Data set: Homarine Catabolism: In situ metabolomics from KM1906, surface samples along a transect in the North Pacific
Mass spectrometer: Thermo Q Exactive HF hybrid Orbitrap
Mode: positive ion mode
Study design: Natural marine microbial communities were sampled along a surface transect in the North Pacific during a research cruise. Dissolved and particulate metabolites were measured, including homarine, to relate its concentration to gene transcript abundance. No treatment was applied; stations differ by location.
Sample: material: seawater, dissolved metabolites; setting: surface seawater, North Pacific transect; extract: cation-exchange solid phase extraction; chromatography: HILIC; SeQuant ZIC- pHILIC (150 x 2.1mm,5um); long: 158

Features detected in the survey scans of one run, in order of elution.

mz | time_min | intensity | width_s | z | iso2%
220.925 | 12.13 | 2.0e4 | 51 | - | -
159.076 | 12.13 | 1.9e4 | 26 | - | -
374.853 | 12.13 | 1.7e4 | 29 | - | -
203.956 | 12.14 | 3.7e4 | 21 | - | -
280.900 | 12.14 | 3.4e4 | 51 | - | -
402.884 | 12.14 | 3.0e4 | 54 | - | -
178.009 | 12.14 | 2.6e4 | 18 | - | -
176.093 | 12.14 | 1.7e4 | 27 | - | -
152.128 | 12.14 | 1.6e4 | 6 | - | -
138.091 | 12.14 | 1.4e4 | 8 | - | -
422.869 | 12.16 | 2.6e4 | 29 | - | -
398.913 | 12.16 | 2.5e4 | 53 | - | -
158.067 | 12.16 | 1.9e4 | 13 | - | -
204.930 | 12.16 | 1.7e4 | 20 | - | -
212.033 | 12.16 | 1.6e4 | 48 | - | -
168.946 | 12.17 | 6.4e4 | 50 | - | -
274.894 | 12.17 | 2.6e4 | 65 | - | -
170.154 | 12.17 | 1.8e4 | 91 | - | -
381.880 | 12.17 | 1.7e4 | 16 | - | -
182.027 | 12.17 | 1.7e4 | 26 | - | -
70.041 | 12.17 | 1.6e4 | 12 | - | -
130.065 | 12.17 | 1.5e4 | 13 | - | -
480.862 | 12.19 | 1.8e4 | 25 | - | -
413.872 | 12.19 | 1.7e4 | 16 | - | -
155.118 | 12.19 | 1.6e4 | 31 | - | -
318.896 | 12.19 | 1.6e4 | 42 | - | -
106.053 | 12.19 | 1.5e4 | 22 | - | -
111.044 | 12.19 | 1.5e4 | 7 | - | -
140.959 | 12.20 | 7.2e4 | 143 | - | -
154.086 | 12.20 | 1.5e4 | 23 | - | -
144.927 | 12.22 | 6.4e4 | 56 | - | -
234.918 | 12.22 | 5.7e4 | 33 | - | -
322.910 | 12.22 | 5.3e4 | 49 | - | -
375.887 | 12.22 | 2.4e4 | 67 | - | -
316.954 | 12.22 | 2.4e4 | 38 | - | -
99.067 | 12.22 | 2.0e4 | 29 | - | -
102.067 | 12.22 | 1.8e4 | 139 | - | -
112.095 | 12.22 | 1.7e4 | 92 | - | -
322.867 | 12.24 | 2.2e4 | 31 | - | -
294.877 | 12.24 | 1.7e4 | 32 | - | -
158.118 | 12.24 | 1.7e4 | 53 | - | -
378.862 | 12.25 | 5.6e4 | 54 | - | -
360.852 | 12.25 | 2.3e4 | 17 | - | -
136.950 | 12.25 | 2.3e4 | 44 | - | -
206.102 | 12.25 | 2.2e4 | 20 | - | -
106.972 | 12.25 | 2.0e4 | 53 | - | -
360.324 | 12.25 | 1.6e4 | 14 | - | -
380.858 | 12.25 | 1.5e4 | 23 | - | -
209.154 | 12.25 | 1.5e4 | 65 | - | -
136.076 | 12.25 | 1.5e4 | 26 | - | -
240.918 | 12.27 | 5.8e4 | 50 | - | -
274.910 | 12.27 | 1.7e4 | 20 | - | -
369.135 | 12.27 | 1.6e4 | 53 | - | -
139.075 | 12.27 | 1.6e4 | 84 | - | -
482.836 | 12.27 | 1.6e4 | 16 | - | -
96.958 | 12.28 | 4.5e4 | 42 | - | -
140.021 | 12.28 | 2.5e4 | 53 | - | -
299.943 | 12.28 | 1.8e4 | 43 | - | -
116.082 | 12.28 | 1.7e4 | 25 | - | -
105.070 | 12.28 | 1.5e4 | 8 | - | -
238.107 | 12.30 | 2.0e4 | 14 | - | -
353.266 | 12.30 | 1.7e4 | 7 | - | -
252.144 | 12.30 | 1.6e4 | 23 | - | -
124.041 | 12.31 | 1.8e4 | 21 | - | -
284.295 | 12.31 | 1.7e4 | 10 | - | -
268.250 | 12.33 | 3.4e4 | 68 | - | -
141.074 | 12.33 | 1.8e4 | 7 | - | -
368.098 | 12.33 | 1.7e4 | 20 | - | -
210.196 | 12.33 | 1.7e4 | 39 | - | -
547.915 | 12.33 | 1.6e4 | 7 | - | -
124.051 | 12.33 | 1.5e4 | 35 | - | -
313.984 | 12.33 | 1.5e4 | 28 | - | -
495.116 | 12.34 | 2.4e4 | 20 | - | -
234.134 | 12.34 | 1.9e4 | 48 | - | -
242.025 | 12.36 | 1.7e4 | 13 | - | -
198.149 | 12.38 | 2.1e4 | 70 | - | -
227.016 | 12.38 | 1.8e4 | 15 | - | -
629.092 | 12.38 | 1.6e4 | 15 | - | -
189.060 | 12.39 | 5.2e4 | 15 | - | -
265.041 | 12.39 | 2.7e4 | 17 | - | -
398.124 | 12.41 | 2.8e4 | 20 | - | -
483.110 | 12.42 | 5.6e4 | 23 | - | -
228.997 | 12.42 | 4.7e4 | 18 | - | -
649.109 | 12.42 | 2.7e4 | 16 | - | -
246.099 | 12.42 | 1.7e4 | 31 | - | -
191.111 | 12.42 | 1.5e4 | 7 | - | -
151.070 | 12.42 | 1.5e4 | 9 | - | -
142.038 | 12.44 | 3.1e4 | 11 | - | -
208.049 | 12.44 | 1.7e4 | 11 | - | -
127.112 | 12.44 | 1.7e4 | 11 | - | -
417.126 | 12.44 | 1.7e4 | 6 | - | -
435.105 | 12.44 | 1.7e4 | 21 | - | -
212.165 | 12.44 | 1.6e4 | 44 | - | -
337.153 | 12.45 | 4.7e4 | 12 | - | -
726.347 | 12.45 | 4.5e4 | 11 | - | -
260.055 | 12.45 | 3.2e4 | 11 | - | -
462.124 | 12.45 | 2.5e4 | 13 | - | -
481.120 | 12.45 | 2.4e4 | 9 | - | -
370.184 | 12.45 | 2.3e4 | 14 | - | -
477.104 | 12.45 | 2.3e4 | 18 | - | -
224.014 | 12.45 | 2.2e4 | 15 | - | -
627.146 | 12.45 | 1.8e4 | 8 | - | -
537.145 | 12.45 | 1.7e4 | 12 | - | -
264.007 | 12.45 | 1.7e4 | 16 | - | -
166.065 | 12.45 | 1.6e4 | 5 | - | -
172.097 | 12.45 | 1.5e4 | 12 | - | -
588.234 | 12.47 | 6.6e4 | 14 | - | -
400.222 | 12.47 | 5.2e4 | 15 | - | -
89.042 | 12.47 | 4.2e4 | 11 | - | -
548.165 | 12.47 | 2.6e4 | 11 | - | -
176.067 | 12.47 | 2.4e4 | 13 | - | -
227.269 | 12.47 | 1.9e4 | 66 | - | -
166.050 | 12.47 | 1.8e4 | 77 | - | -
152.128 | 12.47 | 1.6e4 | 35 | - | -
459.095 | 12.47 | 1.5e4 | 13 | - | -
544.214 | 12.48 | 7.4e4 | 11 | - | -
311.057 | 12.48 | 5.4e4 | 10 | - | -
515.163 | 12.48 | 4.7e4 | 11 | - | -
375.139 | 12.48 | 4.3e4 | 18 | - | -
730.299 | 12.48 | 4.2e4 | 10 | - | -
243.059 | 12.48 | 3.8e4 | 13 | - | -
520.176 | 12.48 | 2.8e4 | 12 | - | -
460.125 | 12.48 | 2.7e4 | 21 | - | -
333.039 | 12.48 | 2.6e4 | 11 | - | -
418.160 | 12.48 | 2.3e4 | 18 | - | -
392.116 | 12.48 | 2.1e4 | 14 | - | -
384.403 | 12.48 | 2.0e4 | 156 | - | -
361.028 | 12.48 | 1.8e4 | 7 | - | -
340.348 | 12.48 | 1.6e4 | 22 | - | -
543.162 | 12.50 | 6.1e4 | 11 | - | -
374.195 | 12.50 | 5.2e4 | 14 | - | -
202.033 | 12.50 | 2.8e4 | 17 | - | -
92.071 | 12.50 | 2.2e4 | 44 | - | -
252.046 | 12.50 | 1.9e4 | 69 | - | -
130.061 | 12.50 | 1.8e4 | 20 | - | -
153.077 | 12.50 | 1.8e4 | 102 | - | -
200.201 | 12.50 | 1.5e4 | 10 | - | -
455.123 | 12.51 | 2.6e4 | 16 | - | -
755.044 | 12.51 | 2.3e4 | 19 | - | -
527.187 | 12.51 | 2.2e4 | 11 | - | -
815.284 | 12.51 | 2.0e4 | 9 | - | -
226.047 | 12.51 | 1.9e4 | 14 | - | -
185.154 | 12.51 | 1.8e4 | 182 | - | -
185.117 | 12.51 | 1.5e4 | 24 | - | -
434.137 | 12.53 | 5.4e4 | 16 | - | -
140.037 | 12.53 | 2.0e4 | 43 | - | -
236.039 | 12.53 | 1.9e4 | 15 | - | -
565.137 | 12.53 | 1.7e4 | 6 | - | -
176.078 | 12.53 | 1.6e4 | 7 | - | -
179.064 | 12.53 | 1.6e4 | 10 | - | -
368.097 | 12.53 | 1.5e4 | 5 | - | -
172.024 | 12.55 | 4.1e4 | 12 | - | -
593.133 | 12.55 | 3.1e4 | 12 | - | -
373.195 | 12.55 | 2.0e4 | 12 | - | -
124.041 | 12.55 | 1.6e4 | 18 | - | -
63.064 | 12.56 | 3.2e4 | 221 | - | -
433.103 | 12.56 | 3.0e4 | 18 | - | -
60.058 | 12.58 | 7.2e4 | 89 | - | -
128.082 | 12.58 | 1.7e4 | 34 | - | -
150.091 | 12.58 | 1.5e4 | 20 | - | -
190.057 | 12.59 | 4.2e4 | 15 | - | -
258.021 | 12.59 | 2.6e4 | 14 | - | -
570.147 | 12.59 | 2.4e4 | 12 | - | -
545.110 | 12.59 | 2.1e4 | 20 | - | -
202.144 | 12.59 | 1.9e4 | 43 | - | -
232.968 | 12.59 | 1.9e4 | 9 | - | -
172.097 | 12.59 | 1.7e4 | 17 | - | -
153.127 | 12.59 | 1.6e4 | 34 | - | -
293.030 | 12.61 | 2.2e4 | 12 | - | -
215.988 | 12.61 | 2.1e4 | 16 | - | -
238.976 | 12.62 | 7.7e4 | 17 | - | -
174.113 | 12.62 | 1.8e4 | 80 | - | -
181.011 | 12.64 | 1.6e4 | 5 | - | -
278.969 | 12.65 | 2.1e4 | 12 | - | -
98.060 | 12.65 | 1.9e4 | 154 | - | -
316.954 | 12.67 | 1.9e4 | 40 | - | -
183.040 | 12.67 | 1.7e4 | 9 | - | -
228.105 | 12.67 | 1.6e4 | 5 | - | -
380.859 | 12.67 | 1.5e4 | 29 | - | -
107.061 | 12.67 | 1.5e4 | 21 | - | -
249.185 | 12.67 | 1.5e4 | 7 | - | -
115.087 | 12.70 | 1.7e4 | 12 | - | -
126.091 | 12.70 | 1.5e4 | 9 | - | -
77.039 | 12.72 | 3.4e4 | 12 | - | -
315.920 | 12.72 | 2.9e4 | 54 | - | -
212.055 | 12.72 | 1.8e4 | 13 | - | -
139.050 | 12.72 | 1.7e4 | 37 | - | -
261.143 | 12.72 | 1.6e4 | 22 | - | -
378.862 | 12.73 | 4.4e4 | 49 | - | -
280.900 | 12.73 | 2.7e4 | 37 | - | -
129.077 | 12.73 | 2.0e4 | 147 | - | -
358.877 | 12.73 | 2.0e4 | 18 | - | -
301.884 | 12.73 | 1.7e4 | 41 | - | -
124.041 | 12.73 | 1.7e4 | 7 | - | -
288.290 | 12.73 | 1.5e4 | 27 | - | -
275.928 | 12.75 | 3.1e4 | 64 | - | -
438.829 | 12.75 | 2.5e4 | 36 | - | -
129.091 | 12.75 | 1.7e4 | 7 | - | -
122.060 | 12.75 | 1.5e4 | 47 | - | -
279.903 | 12.76 | 3.8e4 | 40 | - | -
